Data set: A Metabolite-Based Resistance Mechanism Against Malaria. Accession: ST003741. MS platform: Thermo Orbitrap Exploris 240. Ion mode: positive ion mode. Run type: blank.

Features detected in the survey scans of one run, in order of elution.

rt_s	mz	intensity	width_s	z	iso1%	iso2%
475	386.8372	1.1e4	28	-	-	-
476	410.3467	1.0e4	11	-	-	-
478	387.8349	2.1e4	64	-	-	-
478	209.2008	1.1e4	15	-	-	-
478	195.1099	1.0e4	12	-	-	-
479	308.2789	1.2e4	40	-	-	-
479	357.2391	1.1e4	6	-	-	-
479	101.1152	1.0e4	21	-	-	-
480	188.9781	5.5e4	157	-	-	-
480	185.9775	1.3e4	19	-	-	-
480	296.2578	1.2e4	136	-	-	-
480	280.2629	1.2e4	27	-	-	-
480	354.2478	1.1e4	20	-	-	-
480	100.9667	1.1e4	31	-	-	-
480	257.1354	1.1e4	28	-	-	-
481	218.1495	1.4e4	33	-	-	-
481	173.1362	1.0e4	24	-	-	-
481	270.1906	9.7e3	8	-	-	-
482	187.1073	1.1e4	34	-	-	-
483	309.9134	1.4e4	30	-	-	-
483	416.3726	1.1e4	5	-	-	-
483	171.1124	1.1e4	28	-	-	-
484	208.1327	2.4e4	244	-	-	-
484	362.8696	1.5e4	33	-	-	-
484	199.9877	1.3e4	34	-	-	-
484	436.3987	1.2e4	71	-	-	-
484	158.9629	1.0e4	17	-	-	-
484	158.1172	1.0e4	16	-	-	-
484	299.8603	9.8e3	9	-	-	-
484	177.1382	2.1e4	193	-	-	-
484	455.8222	1.3e4	39	-	-	-
484	502.3469	1.3e4	31	-	-	-
484	456.8200	1.2e4	35	-	-	-
484	470.8104	1.1e4	26	-	-	-
484	253.1641	1.1e4	47	-	-	-
484	196.1328	9.6e3	17	-	-	-
485	212.9438	4.8e4	78	-	-	-
485	82.9447	9.8e3	9	-	-	-
485	325.2478	9.8e3	6	-	-	-
486	303.8831	1.1e4	14	-	-	-
